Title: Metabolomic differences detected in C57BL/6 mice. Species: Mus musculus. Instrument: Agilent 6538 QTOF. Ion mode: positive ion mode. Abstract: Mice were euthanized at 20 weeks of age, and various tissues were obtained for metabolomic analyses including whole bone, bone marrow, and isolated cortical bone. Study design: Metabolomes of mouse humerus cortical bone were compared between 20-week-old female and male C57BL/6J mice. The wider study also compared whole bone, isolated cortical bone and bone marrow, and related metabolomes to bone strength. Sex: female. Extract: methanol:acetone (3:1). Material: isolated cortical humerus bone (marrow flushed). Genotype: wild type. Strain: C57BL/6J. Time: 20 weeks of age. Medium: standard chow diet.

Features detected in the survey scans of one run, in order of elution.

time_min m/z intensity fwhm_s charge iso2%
16.91 246.906 1.5e3 22 - -
16.91 290.938 1.2e3 10 - -
16.91 342.231 1.0e3 42 - -
16.94 137.102 1.8e3 22 - -
16.98 220.932 2.5e3 30 - -
16.98 267.119 1.1e3 10 - -
16.98 193.159 1.0e3 15 - -
17.00 240.958 2.0e3 14 - -
17.00 178.024 1.4e3 30 - -
17.00 143.149 1.2e3 15 - -
17.03 126.124 2.4e3 20 - -
17.03 161.977 1.8e3 44 - -
17.03 420.832 1.4e3 30 - -
17.05 239.234 1.2e3 23 - -
17.07 217.097 4.1e3 11 - -
17.07 297.164 1.6e3 63 - -
17.07 269.129 1.0e3 26 - -
17.10 285.276 2.7e3 59 - -
17.10 381.291 1.6e3 5 - -
17.10 114.088 1.4e3 8 - -
17.12 141.957 3.4e3 8 - -
17.12 215.119 1.5e3 29 - -
17.12 160.176 1.4e3 25 - -
17.12 135.001 1.2e3 19 - -
17.14 117.931 1.7e3 11 - -
17.16 158.976 2.5e3 19 - -
17.16 102.937 2.0e3 8 - -
17.16 137.106 1.6e3 18 - -
17.16 126.965 1.4e3 8 - -
17.16 320.893 1.1e3 30 - -
17.21 133.008 1.5e3 18 - -
17.21 267.113 1.4e3 33 - -
17.23 193.923 2.2e3 15 - -
17.23 111.940 2.1e3 26 - -
17.23 110.945 2.0e3 11 - -
17.25 136.057 2.9e3 26 - -
17.28 161.981 2.1e3 14 - -
17.28 204.884 1.0e3 11 - -
17.30 305.154 1.7e3 37 - -
17.30 178.024 1.2e3 15 - -
17.32 114.951 2.0e3 12 - -
17.32 149.042 1.3e3 27 - -
17.32 110.056 1.1e3 14 - -
17.32 184.883 1.0e3 16 - -
17.35 226.901 2.1e3 57 - -
17.35 240.953 1.7e3 33 - -
17.37 114.955 2.2e3 18 - -
17.37 114.088 1.7e3 11 - -
17.39 353.263 3.0e3 75 - -
17.39 130.155 1.7e3 59 - -
17.44 120.078 1.3e3 45 - -
17.44 149.910 1.1e3 11 - -
17.46 137.106 1.6e3 20 - -
17.48 120.968 4.2e3 33 - -
17.48 158.976 2.5e3 41 - -
17.48 231.249 1.5e3 20 - -
17.48 276.886 1.2e3 20 - -
17.50 320.893 1.2e3 15 - -
17.55 161.981 1.9e3 31 - -
17.55 150.912 1.0e3 8 - -
17.57 217.103 3.6e3 5 - -
17.57 168.933 3.5e3 57 - -
17.57 282.897 1.3e3 12 - -
17.60 220.932 2.0e3 23 - -
17.60 246.900 1.2e3 11 - -
17.60 128.069 1.2e3 15 - -
17.62 226.948 2.4e3 26 - -
17.62 111.943 1.6e3 16 - -
17.62 212.140 1.1e3 26 - -
17.64 178.903 1.0e3 18 - -
17.64 319.219 1.0e3 26 - -
17.66 158.972 2.3e3 29 - -
17.66 215.119 1.5e3 8 - -
17.66 112.046 1.0e3 12 - -
17.71 164.992 2.2e3 26 - -
17.71 133.004 1.8e3 18 - -
17.71 173.076 1.2e3 86 - -
17.73 183.971 1.7e3 19 - -
17.75 130.155 1.4e3 30 - -
17.75 237.869 1.2e3 10 - -
17.78 282.902 1.2e3 14 - -
17.78 323.221 1.2e3 27 - -
17.80 224.909 1.8e3 22 - -
17.80 110.067 1.5e3 23 - -
17.82 215.119 1.5e3 15 - -
17.84 99.998 2.4e3 157 - -
17.84 204.884 1.8e3 23 - -
17.84 135.001 1.0e3 16 - -
17.87 126.965 1.7e3 12 - -
17.87 296.888 1.4e3 11 - -
17.87 133.008 1.2e3 7 - -
17.89 158.972 2.6e3 15 - -
17.91 285.276 2.6e3 33 - -
17.91 105.008 1.6e3 65 - -
17.94 108.957 3.4e3 44 - -
17.94 138.097 2.8e3 31 - -
17.94 133.004 1.8e3 16 - -
17.94 108.077 1.5e3 34 - -
17.94 269.129 1.4e3 35 - -
17.94 208.906 1.2e3 23 - -
17.94 224.904 1.1e3 10 - -
17.96 217.103 3.4e3 14 - -
17.96 149.042 1.2e3 27 - -
17.96 320.893 1.2e3 38 - -
17.98 205.905 1.2e3 26 - -
17.98 369.345 1.2e3 33 - -
17.98 266.954 1.1e3 44 - -
17.98 196.962 1.1e3 11 - -
18.00 214.136 1.0e3 57 - -
18.03 276.886 1.3e3 19 - -
18.07 137.962 3.4e3 69 - -
18.07 226.901 2.8e3 22 - -
18.07 342.231 1.2e3 7 - -
18.12 116.928 2.7e3 12 - -
18.12 240.953 1.6e3 10 - -
18.14 168.951 2.6e3 16 - -
18.16 244.915 3.6e3 270 - -
18.16 178.024 1.8e3 90 - -
18.16 305.239 1.5e3 10 - -
18.19 147.028 4.0e3 142 - -
18.19 127.071 1.1e3 10 - -
18.19 216.918 1.0e3 14 - -
18.21 239.234 1.4e3 20 - -
18.21 209.978 1.3e3 38 - -
18.23 1221.977 2.2e3 260 - -
18.23 267.119 1.3e3 7 - -
18.25 425.210 1.2e3 26 - -
18.28 111.943 1.9e3 42 - -
18.28 305.148 1.4e3 14 - -
18.28 180.904 1.1e3 31 - -
18.30 158.972 2.5e3 7 - -
18.30 215.119 1.5e3 5 - -
18.30 110.056 1.2e3 11 - -
18.32 217.103 5.1e3 14 - -
18.32 204.884 1.7e3 20 - -
18.32 150.123 1.1e3 46 - -
18.34 240.953 1.8e3 14 - -
18.34 191.938 1.4e3 14 - -
18.34 267.113 1.1e3 7 - -
18.34 256.902 1.1e3 16 - -
18.37 245.095 2.0e3 23 - -
18.37 205.900 1.1e3 23 - -
18.37 237.140 1.0e3 7 - -
18.37 269.129 1.0e3 10 - -
18.39 226.948 1.9e3 15 - -
18.39 224.909 1.4e3 30 - -
18.39 290.938 1.0e3 48 - -
18.41 198.909 2.2e3 64 - -
18.41 149.935 1.3e3 12 - -
18.46 138.101 2.2e3 7 - -
18.46 210.901 1.2e3 37 - -
18.48 257.242 5.0e3 286 - -
18.48 166.936 3.7e3 222 - -
18.48 220.932 2.3e3 46 - -
18.50 173.076 1.2e3 18 - -
18.50 113.105 1.1e3 8 - -
18.53 240.958 1.7e3 11 - -
18.55 138.097 2.4e3 7 - -
18.55 276.886 1.1e3 15 - -
18.55 128.069 1.0e3 10 - -
18.57 158.976 3.1e3 29 - -
18.57 160.176 1.8e3 12 - -
18.57 204.889 1.7e3 40 - -
18.57 267.119 1.2e3 10 - -
18.57 216.918 1.0e3 18 - -
18.59 193.923 3.7e3 49 - -
18.59 209.973 1.2e3 19 - -
18.62 217.103 4.0e3 15 - -
18.62 130.998 3.0e3 119 - -
18.62 143.995 2.3e3 30 - -
18.62 111.940 2.0e3 11 - -
18.62 250.174 1.7e3 23 - -
18.62 178.903 1.5e3 40 - -
18.62 291.187 1.4e3 23 - -
18.62 105.008 1.3e3 10 - -
18.62 1244.975 1.1e3 12 - -
18.64 294.896 1.6e3 72 - -
18.64 305.154 1.5e3 27 - -
18.64 121.968 1.4e3 40 - -
18.64 112.046 1.2e3 19 - -
18.64 441.294 1.1e3 45 - -
18.66 420.832 1.4e3 19 - -
18.66 290.938 1.1e3 41 - -
18.68 168.933 3.4e3 40 - -
18.68 138.101 2.2e3 5 - -
18.68 137.106 1.3e3 26 - -
18.71 138.994 3.1e3 173 - -
18.71 190.927 1.1e3 7 - -
18.71 120.078 1.0e3 31 - -
18.73 277.210 1.4e3 48 - -
18.73 323.221 1.1e3 38 - -
18.75 150.912 1.6e3 15 - -
18.75 218.910 1.1e3 12 - -
18.78 138.097 2.0e3 16 - -
18.78 1559.910 1.4e3 227 - -
18.78 215.119 1.4e3 16 - -
18.78 196.962 1.0e3 16 - -
18.78 217.857 1.0e3 22 - -
18.80 172.856 2.1e3 12 - -
18.80 1543.936 1.2e3 71 - -
18.82 285.276 2.1e3 46 - -
18.82 172.861 1.6e3 34 - -
18.82 224.909 1.1e3 34 - -
18.82 288.918 1.0e3 23 - -
18.84 1259.932 1.8e3 311 - -
18.84 420.839 1.1e3 16 - -
18.84 441.287 1.0e3 14 - -
18.87 319.219 1.1e3 33 - -
18.89 174.143 3.1e3 148 - -
18.89 108.077 1.3e3 76 - -
18.89 145.925 1.0e3 57 - -
18.91 128.948 3.6e3 57 - -
18.91 246.857 2.7e3 82 - -
18.91 208.906 1.8e3 123 - -
18.91 243.936 1.7e3 155 - -
18.93 116.973 4.7e3 109 - -
18.96 285.271 2.3e3 54 - -
18.96 421.246 1.2e3 46 - -
18.96 393.212 1.1e3 8 - -
18.98 217.097 4.0e3 29 1 -
18.98 137.962 3.9e3 27 - -
18.98 289.119 1.4e3 44 - -
18.98 259.125 1.3e3 11 - -
19.00 133.924 3.6e3 176 - -
19.00 107.006 3.0e3 33 - -
19.00 193.159 1.1e3 26 - -
19.03 245.095 1.8e3 59 - -
19.03 105.008 1.3e3 8 - -
19.03 128.069 1.2e3 10 - -
19.03 183.971 1.2e3 7 - -
19.05 136.057 3.9e3 227 - -
19.05 191.938 2.1e3 74 - -
19.05 239.234 1.3e3 22 - -
19.05 297.158 1.0e3 12 - -
19.07 150.912 2.3e3 20 - -
19.07 269.129 1.5e3 27 - -
19.09 201.883 2.5e3 61 - -
19.09 110.056 1.7e3 18 - -
19.12 108.957 4.7e3 185 - -
19.12 111.940 2.0e3 10 - -
19.12 127.071 1.0e3 12 - -
19.14 193.928 5.0e3 50 - -
19.16 175.915 4.5e3 191 - -
19.16 226.901 2.3e3 34 - -
19.16 150.933 2.0e3 25 - -
19.18 240.953 2.4e3 158 - -
19.18 126.965 2.3e3 20 - -
19.18 172.856 1.6e3 20 - -
19.21 168.933 2.9e3 22 - -
19.21 111.943 1.8e3 7 - -
19.23 152.901 5.4e3 95 - -
19.23 124.963 5.4e3 236 - -
19.23 320.893 1.6e3 16 - -
19.23 121.968 1.3e3 16 - -
19.23 200.901 1.0e3 11 - -
19.25 158.972 3.2e3 37 - -
19.25 164.992 3.0e3 102 - -
19.25 105.008 1.7e3 16 - -
19.25 266.954 1.6e3 104 - -
19.25 133.004 1.5e3 31 - -
19.25 258.884 1.1e3 11 - -
19.25 1244.957 1.0e3 64 - -
19.28 161.977 2.5e3 159 - -
19.28 441.287 1.1e3 16 - -
19.30 110.056 1.4e3 10 - -
19.30 128.065 1.2e3 10 - -
19.30 239.158 1.2e3 15 - -
19.30 323.221 1.1e3 22 - -
19.32 193.923 4.2e3 14 - -
19.32 168.951 2.9e3 34 - -
19.32 319.219 1.1e3 33 - -
19.34 134.891 5.9e3 189 - -
19.34 190.927 1.1e3 10 - -
19.37 285.271 2.4e3 52 - -
19.37 296.882 1.5e3 11 - -
19.39 248.893 1.4e3 48 - -
19.39 321.236 1.0e3 35 - -
19.41 230.884 5.2e3 187 - -
19.41 172.861 1.7e3 26 - -
19.41 367.276 1.1e3 7 - -
19.41 150.123 1.0e3 27 - -
19.43 132.899 3.5e3 199 - -
19.46 178.024 1.9e3 27 - -
19.46 149.901 1.1e3 10 - -
19.48 158.976 3.3e3 15 - -
19.48 198.909 1.7e3 30 - -
19.48 425.210 1.6e3 10 - -
19.48 258.247 1.2e3 19 - -
19.52 192.937 5.3e3 263 - -
19.52 130.998 3.3e3 37 - -
19.55 305.239 1.2e3 14 - -
19.55 288.918 1.1e3 46 - -
19.57 142.974 3.2e3 57 - -
19.57 204.884 1.5e3 16 - -
19.57 209.978 1.3e3 68 - -
19.57 383.195 1.1e3 12 - -
19.57 370.268 1.0e3 16 - -
19.62 114.088 1.8e3 11 - -
19.62 205.905 1.4e3 37 - -
19.62 267.266 1.1e3 18 - -
19.64 138.101 2.0e3 19 - -
19.64 226.948 1.7e3 11 - -
19.64 121.968 1.4e3 49 - -
19.66 183.971 1.4e3 46 - -
19.66 242.873 1.0e3 10 - -
19.68 111.943 2.3e3 20 - -
19.68 270.912 1.8e3 12 - -
19.68 110.056 1.6e3 20 - -
19.71 245.095 1.5e3 49 - -
19.71 239.234 1.4e3 26 - -
19.71 127.071 1.2e3 23 - -
19.73 193.923 5.6e3 16 - -
19.73 220.932 1.9e3 12 - -
19.73 236.851 1.6e3 101 - -
19.73 198.905 1.5e3 18 - -
19.73 224.909 1.2e3 22 - -
19.75 168.933 3.0e3 23 - -
19.75 137.106 1.4e3 11 - -
19.75 152.051 1.1e3 10 - -
19.77 205.905 1.1e3 16 - -
19.80 301.134 2.0e3 40 - -
19.80 139.959 1.2e3 15 - -
19.80 254.866 1.1e3 25 - -
19.82 172.856 1.1e3 16 - -
19.84 111.940 1.9e3 18 - -
19.84 126.124 1.8e3 60 - -
19.87 102.937 3.7e3 124 - -
19.91 117.931 3.5e3 95 - -
19.91 369.352 1.1e3 11 - -
19.93 116.973 3.8e3 27 - -
19.93 190.927 1.8e3 31 - -
19.93 112.046 1.4e3 29 - -
19.93 143.995 1.4e3 12 - -
19.93 267.261 1.1e3 61 - -
19.96 204.889 1.7e3 18 - -
19.96 294.896 1.7e3 20 - -
19.96 215.083 1.4e3 20 - -
19.98 137.962 3.2e3 59 - -
19.98 279.223 1.0e3 12 - -
20.00 353.263 3.3e3 227 - -
20.00 321.236 1.0e3 11 - -
20.02 168.951 2.6e3 38 - -
20.05 158.976 3.7e3 30 - -
20.05 120.078 1.3e3 59 - -
20.05 269.129 1.3e3 20 - -
20.07 177.950 2.2e3 16 - -
20.07 191.933 1.5e3 14 - -
20.09 138.097 2.2e3 60 - -
20.09 234.902 1.1e3 8 - -
20.12 128.069 1.3e3 11 - -
20.14 342.231 1.1e3 78 - -
20.16 134.887 4.2e3 19 - -
20.16 114.955 4.2e3 174 - -
20.16 193.923 3.9e3 52 - -
20.18 158.972 3.0e3 20 - -
20.18 277.210 1.2e3 30 - -
20.21 191.938 1.5e3 42 - -
20.23 111.940 2.2e3 19 - -
20.23 285.276 1.9e3 33 - -
20.23 150.912 1.7e3 18 - -
20.25 198.909 1.2e3 34 - -
20.25 167.913 1.2e3 108 - -
20.25 137.106 1.1e3 10 - -
20.25 160.176 1.1e3 35 - -
20.25 347.125 1.0e3 84 - -
20.27 111.943 2.6e3 41 - -
20.27 130.155 1.2e3 22 - -
20.27 267.113 1.1e3 29 - -
20.30 258.247 1.2e3 71 - -
20.32 112.046 1.3e3 26 - -
20.34 1521.953 1.3e3 266 - -
20.34 279.223 1.2e3 15 - -
20.34 1244.959 1.0e3 56 - -
20.36 244.915 2.5e3 8 - -
20.36 204.884 1.3e3 19 - -
20.36 177.950 1.2e3 8 - -
20.36 120.078 1.1e3 7 - -
20.36 159.965 1.0e3 23 - -
20.39 109.099 1.5e3 20 - -
20.39 143.995 1.5e3 52 - -
20.39 133.008 1.3e3 11 - -
20.39 320.893 1.2e3 19 - -
20.43 168.933 1.8e3 11 - -
20.43 110.056 1.6e3 27 - -
20.48 176.926 4.2e3 132 - -
20.50 195.909 3.0e3 166 - -
20.50 150.933 1.6e3 16 - -
20.50 108.077 1.3e3 23 - -
20.50 183.976 1.1e3 16 - -
20.55 138.994 2.3e3 61 - -
20.55 149.901 1.4e3 19 - -
20.61 137.962 2.2e3 20 - -
20.61 205.905 1.4e3 42 - -
20.64 130.998 3.6e3 98 - -
20.64 161.981 2.3e3 15 - -
20.64 239.234 1.3e3 44 - -
20.66 114.951 4.5e3 59 - -
20.66 142.974 3.1e3 15 - -
20.66 150.123 1.1e3 45 - -
20.68 420.832 1.1e3 11 - -
